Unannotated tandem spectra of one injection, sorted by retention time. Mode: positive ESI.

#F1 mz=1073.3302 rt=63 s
Ion m/z & Intensity \\
538.1752 & 1634 \\
537.1674 & 7743 \\
270.0918 & 644 \\
269.0878 & 7011 \\
138.0481 & 476 \\
137.0464 & 9999 \\

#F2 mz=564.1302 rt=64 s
Ion m/z & Intensity \\
525.3520 & 354 \\
477.0528 & 527 \\
460.0472 & 413 \\
459.0479 & 727 \\
430.0930 & 1927 \\
365.0651 & 380 \\
364.0696 & 2095 \\
346.0153 & 720 \\
345.0115 & 2414 \\
344.0561 & 560 \\
328.0081 & 600 \\
327.0023 & 5869 \\
326.9660 & 334 \\
325.0031 & 340 \\
298.0444 & 1214 \\
293.0789 & 387 \\
292.9914 & 394 \\
292.0691 & 320 \\
269.0890 & 1575 \\
232.0316 & 1141 \\
226.9870 & 640 \\
208.9748 & 373 \\
152.0566 & 620 \\
138.0499 & 480 \\
137.0459 & 9999 \\

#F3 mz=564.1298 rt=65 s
Ion m/z & Intensity \\
459.0445 & 574 \\
430.0933 & 1954 \\
364.0668 & 1233 \\
346.0210 & 621 \\
345.0134 & 2225 \\
341.0216 & 332 \\
328.0109 & 787 \\
327.0030 & 4558 \\
326.0441 & 441 \\
325.0046 & 360 \\
298.0509 & 512 \\
293.0713 & 323 \\
292.0777 & 479 \\
269.0901 & 1504 \\
250.9828 & 422 \\
208.9775 & 887 \\
152.0567 & 579 \\
138.0481 & 840 \\
137.0461 & 9999 \\

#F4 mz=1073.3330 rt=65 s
Ion m/z & Intensity \\
538.1738 & 1965 \\
537.1690 & 8114 \\
270.0922 & 815 \\
269.0884 & 5790 \\
138.0499 & 741 \\
137.0458 & 9999 \\

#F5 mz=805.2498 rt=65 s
Ion m/z & Intensity \\
538.1758 & 328 \\
537.1684 & 1754 \\
270.0913 & 646 \\
269.0884 & 5112 \\
137.0453 & 9999 \\

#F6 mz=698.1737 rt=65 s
Ion m/z & Intensity \\
592.0907 & 471 \\
591.0884 & 2033 \\
564.6066 & 597 \\
564.1331 & 1428 \\
563.6532 & 638 \\
477.0419 & 370 \\
460.0565 & 336 \\
459.0404 & 706 \\
455.0573 & 428 \\
431.0959 & 513 \\
430.1021 & 1655 \\
345.0117 & 1781 \\
328.0037 & 740 \\
327.0046 & 5385 \\
326.0436 & 336 \\
325.0060 & 378 \\
311.0334 & 563 \\
292.9938 & 328 \\
269.0873 & 2925 \\
232.0280 & 849 \\
224.0354 & 403 \\
208.9734 & 807 \\
193.0044 & 437 \\
187.8626 & 303 \\
152.0569 & 874 \\
138.0497 & 504 \\
137.0456 & 9999 \\

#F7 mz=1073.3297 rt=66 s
Ion m/z & Intensity \\
539.1709 & 428 \\
538.1740 & 1809 \\
537.1693 & 7934 \\
270.0919 & 792 \\
269.0890 & 6552 \\
138.0492 & 821 \\
137.0459 & 9999 \\

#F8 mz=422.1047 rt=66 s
Ion m/z & Intensity \\
359.0502 & 435 \\
357.2077 & 390 \\
357.0765 & 390 \\
356.0788 & 4128 \\
347.0522 & 496 \\
333.0185 & 390 \\
330.0383 & 946 \\
329.0407 & 7314 \\
312.0414 & 856 \\
311.0338 & 2746 \\
292.0573 & 405 \\
291.0661 & 480 \\
290.0597 & 5825 \\
273.9384 & 540 \\
268.9947 & 480 \\
251.9859 & 721 \\
250.9812 & 1036 \\
249.9800 & 496 \\
249.0358 & 646 \\
236.8863 & 496 \\
229.0187 & 766 \\
225.0363 & 405 \\
224.0390 & 9023 \\
223.9944 & 735 \\
211.0146 & 1727 \\
209.9819 & 405 \\
208.9749 & 646 \\
206.9949 & 3379 \\
194.0093 & 496 \\
193.0042 & 2912 \\
174.9926 & 480 \\
154.0529 & 540 \\
153.1245 & 571 \\
138.0508 & 705 \\
137.0465 & 9999 \\
133.0525 & 1442 \\

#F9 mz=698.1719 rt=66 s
Ion m/z & Intensity \\
592.0923 & 395 \\
591.0891 & 1071 \\
564.6287 & 712 \\
564.1326 & 414 \\
460.0538 & 615 \\
459.0517 & 657 \\
430.0991 & 1734 \\
429.0885 & 323 \\
346.0102 & 456 \\
345.0117 & 2008 \\
329.0475 & 432 \\
327.0043 & 3535 \\
323.0121 & 450 \\
298.0686 & 542 \\
270.0899 & 731 \\
269.0857 & 2695 \\
250.9892 & 402 \\
232.0245 & 682 \\
226.9876 & 408 \\
208.9759 & 998 \\
152.0528 & 310 \\
138.0520 & 456 \\
137.0464 & 9999 \\

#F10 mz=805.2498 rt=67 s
Ion m/z & Intensity \\
538.1714 & 721 \\
537.1672 & 2593 \\
270.0918 & 655 \\
269.0890 & 6503 \\
138.0475 & 746 \\
137.0463 & 9999 \\

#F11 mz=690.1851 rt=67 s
Ion m/z & Intensity \\
688.1229 & 576 \\
621.9951 & 661 \\
557.1362 & 1045 \\
556.6466 & 3901 \\
556.1516 & 3667 \\
461.0739 & 512 \\
431.0859 & 853 \\
423.1043 & 1236 \\
422.1048 & 6801 \\
343.0179 & 725 \\
333.0200 & 874 \\
330.0570 & 1898 \\
329.0409 & 4838 \\
324.9615 & 533 \\
311.2285 & 853 \\
311.0334 & 2622 \\
306.9526 & 1514 \\
305.9963 & 512 \\
290.6891 & 874 \\
290.0670 & 661 \\
289.8914 & 682 \\
288.0569 & 725 \\
284.0913 & 490 \\
269.1049 & 853 \\
269.0844 & 1045 \\
267.9963 & 576 \\
253.0336 & 490 \\
229.0269 & 597 \\
225.0389 & 512 \\
224.1018 & 682 \\
224.0398 & 9999 \\
193.0072 & 533 \\
175.1349 & 490 \\
138.0514 & 1002 \\
137.0466 & 5478 \\
119.0374 & 554 \\

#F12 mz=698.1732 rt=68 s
Ion m/z & Intensity \\
592.0993 & 608 \\
591.0931 & 798 \\
565.1402 & 851 \\
564.1569 & 1528 \\
563.6558 & 1024 \\
493.2421 & 555 \\
474.0474 & 538 \\
459.0453 & 1701 \\
455.0376 & 660 \\
432.1040 & 608 \\
431.0897 & 625 \\
430.0968 & 3855 \\
430.0157 & 590 \\
364.0545 & 555 \\
345.0130 & 1927 \\
344.0578 & 1805 \\
339.0163 & 608 \\
329.0469 & 903 \\
328.9925 & 625 \\
328.0051 & 954 \\
327.0480 & 695 \\
327.0043 & 3576 \\
326.0386 & 886 \\
311.0291 & 521 \\
291.0617 & 764 \\
284.0933 & 816 \\
269.0858 & 3247 \\
262.9881 & 625 \\
233.0403 & 590 \\
232.0200 & 660 \\
224.0424 & 590 \\
208.9760 & 1180 \\
186.9680 & 573 \\
137.0465 & 9999 \\
136.0612 & 903 \\
133.0507 & 746 \\

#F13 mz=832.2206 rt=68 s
Ion m/z & Intensity \\
592.0828 & 915 \\
569.9191 & 915 \\
566.1686 & 1355 \\
564.6242 & 1904 \\
564.1569 & 3918 \\
563.6495 & 9887 \\
556.1464 & 2124 \\
552.1804 & 1977 \\
538.3991 & 952 \\
537.1747 & 1758 \\
477.9990 & 1172 \\
461.9997 & 1025 \\
459.0392 & 1758 \\
424.1087 & 1391 \\
422.1141 & 1208 \\
403.9979 & 1282 \\
397.0499 & 1099 \\
364.0674 & 2124 \\
358.0297 & 915 \\
350.0641 & 952 \\
345.0115 & 1684 \\
344.0497 & 1025 \\
330.0804 & 1391 \\
329.0452 & 2344 \\
328.0131 & 2490 \\
326.9999 & 4321 \\
322.6868 & 915 \\
298.0717 & 879 \\
291.0685 & 1538 \\
291.0022 & 879 \\
284.1014 & 3808 \\
269.0873 & 3955 \\
260.9599 & 879 \\
209.9772 & 989 \\
152.0567 & 6518 \\
137.0447 & 9999 \\

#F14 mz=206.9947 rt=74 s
Ion m/z & Intensity \\
206.9940 & 9999 \\
193.9893 & 1896 \\
189.0163 & 1451 \\
183.9227 & 1089 \\
183.8528 & 806 \\
183.0148 & 1008 \\
178.9818 & 968 \\
178.9586 & 1008 \\
176.9830 & 1896 \\
164.9809 & 3105 \\
155.9759 & 1089 \\
146.9756 & 1008 \\
144.9585 & 1089 \\
133.9610 & 726 \\
132.9481 & 887 \\
127.0358 & 565 \\
98.9735 & 1169 \\
83.0483 & 1129 \\

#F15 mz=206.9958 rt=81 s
Ion m/z & Intensity \\
206.9933 & 9999 \\
198.9712 & 1160 \\
191.1156 & 1014 \\
181.9835 & 1352 \\
178.9838 & 1160 \\
177.9845 & 1160 \\
176.9838 & 1787 \\
170.9901 & 1498 \\
165.9851 & 1014 \\
164.9835 & 3286 \\
160.9982 & 1401 \\
159.0238 & 1498 \\
158.9736 & 3139 \\
157.9641 & 966 \\
154.9588 & 1063 \\
150.9711 & 3962 \\
134.9983 & 1787 \\
133.9584 & 821 \\
133.0326 & 1014 \\
132.9560 & 1208 \\
130.9995 & 1643 \\
118.9418 & 870 \\
116.9626 & 870 \\
103.0927 & 1063 \\
98.9758 & 2029 \\
84.9990 & 676 \\

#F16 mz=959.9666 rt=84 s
Ion m/z & Intensity \\
959.9539 & 9999 \\
957.9991 & 2268 \\
957.9335 & 1041 \\
944.0126 & 558 \\
925.4145 & 1487 \\
922.0186 & 1227 \\
921.9673 & 1338 \\
919.9405 & 967 \\
825.9625 & 446 \\
819.7373 & 706 \\
798.7738 & 1301 \\
789.9788 & 1450 \\
719.2211 & 855 \\
718.3657 & 1115 \\
676.8370 & 632 \\
557.7864 & 929 \\
494.8846 & 855 \\
469.9192 & 669 \\
458.5143 & 818 \\
430.0797 & 409 \\
368.1746 & 669 \\

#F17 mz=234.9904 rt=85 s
Ion m/z & Intensity \\
212.9676 & 1106 \\
211.9859 & 766 \\
211.9388 & 766 \\
210.9940 & 2383 \\
210.9680 & 638 \\
209.0390 & 1149 \\
207.0118 & 1106 \\
195.0153 & 1021 \\
193.9829 & 1532 \\
192.9832 & 9999 \\
192.9614 & 3276 \\
191.9817 & 2213 \\
183.0184 & 1064 \\
182.9453 & 893 \\
177.0053 & 851 \\
176.9843 & 723 \\
175.0349 & 468 \\
174.9717 & 1617 \\
168.9795 & 1064 \\
168.9239 & 809 \\
166.9615 & 851 \\
165.9816 & 1021 \\
165.0095 & 723 \\
164.9785 & 1362 \\
162.0072 & 468 \\
157.0463 & 1575 \\
150.9682 & 1915 \\
148.9690 & 851 \\
146.0575 & 1064 \\
132.9604 & 7021 \\
132.9320 & 1532 \\
127.0859 & 723 \\
118.9964 & 1021 \\

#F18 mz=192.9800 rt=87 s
Ion m/z & Intensity \\
192.9782 & 9999 \\
174.9922 & 2131 \\
174.0622 & 1106 \\
173.9826 & 861 \\
171.9926 & 1968 \\
169.9938 & 697 \\
169.9228 & 1352 \\
165.0941 & 1025 \\
164.9863 & 6391 \\
164.9566 & 984 \\
156.9679 & 984 \\
153.9836 & 1476 \\
153.9577 & 1066 \\
150.9668 & 4631 \\
148.9951 & 1229 \\
146.0297 & 1516 \\
142.9548 & 2254 \\
133.0854 & 984 \\
132.9546 & 1476 \\
127.9939 & 1271 \\
118.9448 & 697 \\
100.9920 & 942 \\
98.9765 & 1066 \\
89.0620 & 984 \\

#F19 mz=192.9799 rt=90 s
Ion m/z & Intensity \\
192.9791 & 9999 \\
176.9210 & 1093 \\
174.9612 & 1029 \\
172.9539 & 836 \\
171.9862 & 2475 \\
170.9538 & 643 \\
165.9855 & 1222 \\
164.9856 & 4824 \\
153.9749 & 1222 \\
152.0358 & 740 \\
150.9684 & 2732 \\
148.9890 & 2412 \\
147.0314 & 2154 \\
146.0152 & 804 \\
144.9558 & 482 \\
134.9743 & 804 \\
133.0021 & 771 \\
132.9567 & 1446 \\
131.9738 & 740 \\
117.8797 & 450 \\
89.0574 & 675 \\
87.0423 & 740 \\
84.9553 & 579 \\

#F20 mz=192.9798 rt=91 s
Ion m/z & Intensity \\
192.9807 & 9999 \\
190.0072 & 1241 \\
176.0228 & 780 \\
174.9861 & 851 \\
174.9691 & 1312 \\
171.9954 & 958 \\
169.9846 & 780 \\
166.9572 & 1277 \\
164.9799 & 4821 \\
163.0241 & 958 \\
156.9669 & 674 \\
153.9853 & 1205 \\
151.9721 & 1064 \\
151.0542 & 780 \\
150.9679 & 3618 \\
148.9950 & 886 \\
148.9767 & 1064 \\
148.9517 & 745 \\
146.9703 & 674 \\
146.0256 & 1701 \\
140.9807 & 958 \\
139.0061 & 780 \\
135.0407 & 1241 \\
132.9565 & 2411 \\
130.9989 & 745 \\
129.0181 & 1383 \\
128.0041 & 1489 \\
118.9438 & 1348 \\
116.9609 & 1737 \\
114.9466 & 745 \\
101.9864 & 780 \\

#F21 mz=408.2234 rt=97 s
Ion m/z & Intensity \\
408.2221 & 9999 \\
406.1843 & 556 \\
405.8844 & 496 \\
405.2241 & 601 \\
399.2163 & 767 \\
397.7084 & 571 \\
389.1822 & 496 \\
386.2262 & 616 \\
384.1989 & 782 \\
366.2644 & 496 \\
365.1949 & 511 \\
355.1946 & 496 \\
337.1890 & 481 \\
335.0206 & 707 \\
326.1806 & 1098 \\
325.6817 & 1173 \\
316.6898 & 632 \\
294.1742 & 556 \\
277.1566 & 2391 \\
268.1601 & 556 \\
263.1600 & 977 \\
255.1471 & 962 \\
254.1594 & 872 \\
244.1281 & 481 \\
232.9539 & 481 \\
215.9382 & 511 \\
207.1023 & 646 \\
188.0431 & 691 \\
186.1234 & 1218 \\
136.0599 & 586 \\
129.1011 & 812 \\
75.0586 & 526 \\

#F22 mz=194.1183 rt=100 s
Ion m/z & Intensity \\
194.1203 & 9999 \\
188.9277 & 871 \\
184.9306 & 383 \\
183.9977 & 906 \\
175.1194 & 2125 \\
174.9806 & 906 \\
171.9889 & 2822 \\
170.1115 & 906 \\
164.9869 & 836 \\
154.9809 & 801 \\
153.9803 & 2893 \\
153.0126 & 523 \\
150.9709 & 1672 \\
148.9712 & 558 \\
134.9652 & 453 \\
130.0988 & 940 \\
113.9643 & 1219 \\
86.0997 & 1708 \\
81.0712 & 662 \\

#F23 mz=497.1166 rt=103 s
Ion m/z & Intensity \\
497.1155 & 6762 \\
491.9937 & 320 \\
465.1224 & 336 \\
464.1306 & 775 \\
437.1537 & 1167 \\
433.0899 & 511 \\
429.0379 & 799 \\
428.0367 & 4636 \\
419.1512 & 304 \\
416.7398 & 312 \\
348.0699 & 3142 \\
348.0167 & 568 \\
336.1414 & 344 \\
335.0872 & 600 \\
330.0657 & 576 \\
306.0774 & 903 \\
295.0624 & 304 \\
293.0977 & 751 \\
292.0541 & 456 \\
232.0910 & 400 \\
231.0457 & 847 \\
213.1206 & 591 \\
202.1160 & 320 \\
199.0661 & 344 \\
196.2260 & 344 \\
184.0984 & 528 \\
177.0332 & 1199 \\
175.0546 & 400 \\
159.0642 & 384 \\
142.0909 & 328 \\
142.0509 & 304 \\
137.0645 & 591 \\
136.0623 & 9999 \\
131.0497 & 392 \\
130.0480 & 576 \\
124.0709 & 328 \\

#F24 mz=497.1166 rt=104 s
Ion m/z & Intensity \\
497.1134 & 4990 \\
438.1538 & 536 \\
437.1485 & 900 \\
431.5281 & 326 \\
428.0359 & 2500 \\
399.1332 & 335 \\
394.1812 & 479 \\
391.1669 & 373 \\
369.1579 & 345 \\
355.1981 & 412 \\
348.0719 & 1763 \\
309.1916 & 335 \\
306.0769 & 555 \\
292.0890 & 335 \\
284.0947 & 536 \\
277.1193 & 316 \\
261.1243 & 862 \\
260.1051 & 421 \\
237.0338 & 364 \\
213.0460 & 364 \\
199.0762 & 354 \\
187.0299 & 335 \\
185.0357 & 498 \\
184.0997 & 555 \\
177.0334 & 1312 \\
159.0584 & 641 \\
147.0618 & 421 \\
142.0862 & 1235 \\
137.0648 & 862 \\
136.0618 & 9999 \\
130.0511 & 718 \\
129.1040 & 833 \\
120.0354 & 441 \\
119.0357 & 421 \\
116.0703 & 441 \\
79.9044 & 326 \\

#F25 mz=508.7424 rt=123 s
Ion m/z & Intensity \\
508.7427 & 9999 \\
507.2002 & 1125 \\
506.7595 & 2068 \\
506.5530 & 995 \\
506.4896 & 1125 \\
497.5746 & 916 \\
477.2500 & 916 \\
470.7677 & 1204 \\
468.2356 & 916 \\
461.3068 & 864 \\
458.2614 & 969 \\
431.1830 & 1413 \\
405.2229 & 1413 \\
373.1718 & 1178 \\
327.6501 & 1178 \\
310.8455 & 1047 \\
269.8995 & 837 \\
259.1231 & 995 \\
258.1668 & 837 \\
256.0786 & 1047 \\
249.1609 & 890 \\
240.1309 & 1675 \\
223.0801 & 864 \\
206.1309 & 864 \\
191.1183 & 864 \\
169.1321 & 1727 \\
137.0620 & 890 \\
136.0653 & 864 \\
129.1021 & 2983 \\
123.0443 & 1073 \\
120.0781 & 1204 \\
104.0604 & 1544 \\
102.0575 & 1780 \\
86.0989 & 1413 \\
84.0798 & 1308 \\
84.0455 & 1152 \\

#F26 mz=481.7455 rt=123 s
Ion m/z & Intensity \\
481.7498 & 6367 \\
478.9274 & 599 \\
478.7698 & 674 \\
477.7782 & 861 \\
476.8607 & 768 \\
476.5049 & 674 \\
476.3434 & 580 \\
470.7379 & 693 \\
439.1420 & 637 \\
428.1364 & 599 \\
415.2288 & 2059 \\
406.7549 & 992 \\
395.2328 & 599 \\
390.8422 & 599 \\
373.2844 & 599 \\
370.0056 & 599 \\
358.6916 & 936 \\
341.1949 & 637 \\
323.1783 & 787 \\
247.1272 & 2247 \\
226.1546 & 1573 \\
213.0853 & 1180 \\
141.1060 & 599 \\
134.0446 & 4475 \\
133.9552 & 917 \\
129.1025 & 2697 \\
126.0686 & 599 \\
86.0961 & 9999 \\

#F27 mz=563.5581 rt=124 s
Ion m/z & Intensity \\
563.5564 & 6640 \\
561.6174 & 1260 \\
551.8655 & 1908 \\
539.5408 & 1640 \\
532.8981 & 1450 \\
530.0111 & 1260 \\
515.9930 & 1335 \\
508.0040 & 3816 \\
503.8752 & 1260 \\
490.2348 & 1335 \\
488.2184 & 1221 \\
481.9557 & 1450 \\
473.0466 & 2367 \\
456.9311 & 2023 \\
452.2662 & 1565 \\
438.4291 & 1221 \\
429.0391 & 2023 \\
428.0388 & 5112 \\
419.2242 & 1412 \\
394.4301 & 1374 \\
357.9204 & 1221 \\
346.0054 & 1412 \\
340.0732 & 1221 \\
330.0615 & 2749 \\
314.0413 & 1335 \\
262.9814 & 1680 \\
245.0960 & 2099 \\
213.1305 & 1488 \\
177.0346 & 1565 \\
156.0874 & 1297 \\
136.0627 & 9999 \\
134.0654 & 1603 \\
131.0523 & 1565 \\
119.0316 & 1260 \\
102.0540 & 1297 \\
97.0296 & 1297 \\

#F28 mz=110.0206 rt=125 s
Ion m/z & Intensity \\
110.0202 & 934 \\
107.0170 & 779 \\
101.9136 & 1463 \\
99.0119 & 903 \\
96.0096 & 5668 \\
87.0043 & 9999 \\

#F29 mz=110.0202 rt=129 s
Ion m/z & Intensity \\
106.0166 & 1230 \\
99.9488 & 2739 \\
99.0145 & 4760 \\
98.9950 & 1507 \\
96.0101 & 5795 \\
90.0065 & 1071 \\
87.0048 & 9999 \\
83.8735 & 873 \\

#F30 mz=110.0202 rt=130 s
Ion m/z & Intensity \\
110.0197 & 884 \\
99.9475 & 1938 \\
99.0133 & 5610 \\
96.0542 & 850 \\
96.0097 & 5375 \\
95.0137 & 680 \\
90.9877 & 952 \\
87.0062 & 9999 \\
86.0118 & 918 \\

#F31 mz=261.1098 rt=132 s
Ion m/z & Intensity \\
261.1097 & 9999 \\
248.1211 & 740 \\
243.1950 & 710 \\
241.0549 & 828 \\
237.1089 & 1301 \\
233.0960 & 887 \\
225.1175 & 710 \\
223.0456 & 710 \\
220.9854 & 621 \\
220.1005 & 1301 \\
200.2470 & 680 \\
195.0110 & 503 \\
194.9488 & 621 \\
191.1701 & 414 \\
185.1189 & 444 \\
181.0986 & 710 \\
178.0178 & 828 \\
177.0242 & 621 \\
177.0029 & 769 \\
175.9766 & 651 \\
169.0228 & 799 \\
167.0128 & 621 \\
159.0809 & 858 \\
156.9806 & 651 \\
144.0663 & 887 \\
139.0317 & 858 \\
120.9785 & 562 \\
108.9761 & 858 \\

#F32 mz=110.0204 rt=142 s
Ion m/z & Intensity \\
105.0147 & 4353 \\
99.9481 & 926 \\
99.0164 & 1157 \\
97.9928 & 972 \\
96.0111 & 5185 \\
87.0037 & 9999 \\
86.0047 & 1528 \\
77.0054 & 2407 \\

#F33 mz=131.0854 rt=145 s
Ion m/z & Intensity \\
131.0849 & 9999 \\
116.0638 & 1216 \\
115.0514 & 823 \\
113.9651 & 784 \\
112.9926 & 1020 \\
103.0520 & 1020 \\
92.0561 & 1098 \\
90.0544 & 1177 \\
86.0969 & 2783 \\
74.9752 & 706 \\

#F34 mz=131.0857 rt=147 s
Ion m/z & Intensity \\
131.0858 & 9999 \\
129.0800 & 652 \\
119.0078 & 717 \\
115.0574 & 1413 \\
114.0161 & 261 \\
113.9646 & 782 \\
111.9624 & 565 \\
86.0957 & 1326 \\

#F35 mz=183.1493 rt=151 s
Ion m/z & Intensity \\
183.1478 & 8803 \\
178.9871 & 669 \\
177.9836 & 845 \\
173.0112 & 423 \\
161.9619 & 986 \\
160.9645 & 739 \\
159.9716 & 5385 \\
158.9758 & 1936 \\
157.0529 & 1620 \\
156.1356 & 8168 \\
154.0463 & 1127 \\
148.9879 & 669 \\
148.0253 & 880 \\
142.8561 & 951 \\
141.9603 & 9999 \\
140.9572 & 598 \\
140.8999 & 739 \\
138.9223 & 774 \\
134.9711 & 739 \\
131.9760 & 1056 \\
128.9989 & 845 \\
113.9622 & 1514 \\
85.0617 & 810 \\

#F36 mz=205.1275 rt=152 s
Ion m/z & Intensity \\
205.1301 & 9999 \\
202.0451 & 1104 \\
193.9831 & 442 \\
192.1262 & 851 \\
188.0737 & 568 \\
178.1193 & 1324 \\
176.9868 & 1420 \\
164.1196 & 915 \\
161.1000 & 978 \\
154.0731 & 473 \\
153.0320 & 851 \\
149.1318 & 410 \\
146.9904 & 568 \\
127.0893 & 883 \\
122.0952 & 883 \\
116.0456 & 915 \\

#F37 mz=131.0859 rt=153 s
Ion m/z & Intensity \\
131.0849 & 9999 \\
119.9700 & 1261 \\
115.0507 & 1351 \\
90.0551 & 1171 \\
86.0972 & 856 \\
85.0985 & 946 \\
78.9939 & 496 \\

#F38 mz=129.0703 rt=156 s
Ion m/z & Intensity \\
129.0700 & 9999 \\
112.1118 & 677 \\
86.9702 & 654 \\
84.0811 & 841 \\

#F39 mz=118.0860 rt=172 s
Ion m/z & Intensity \\
118.0851 & 9999 \\
94.9439 & 812 \\

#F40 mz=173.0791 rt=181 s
Ion m/z & Intensity \\
173.0787 & 9999 \\
170.9756 & 2152 \\
158.0800 & 1835 \\
153.9613 & 1329 \\
150.0056 & 2025 \\
149.9407 & 1266 \\
149.9266 & 1582 \\
144.0785 & 949 \\
131.9282 & 1266 \\
125.9642 & 2088 \\
123.1169 & 1519 \\
115.0384 & 1709 \\
113.9595 & 1329 \\
111.9861 & 2532 \\

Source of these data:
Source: Mus musculus
Mass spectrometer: Bruker impact HD (Q-TOF)
Time: embryonic day 15.5
Project: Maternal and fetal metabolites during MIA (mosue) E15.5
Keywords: pregnancy, microbiome, fetomaternal, E15.5
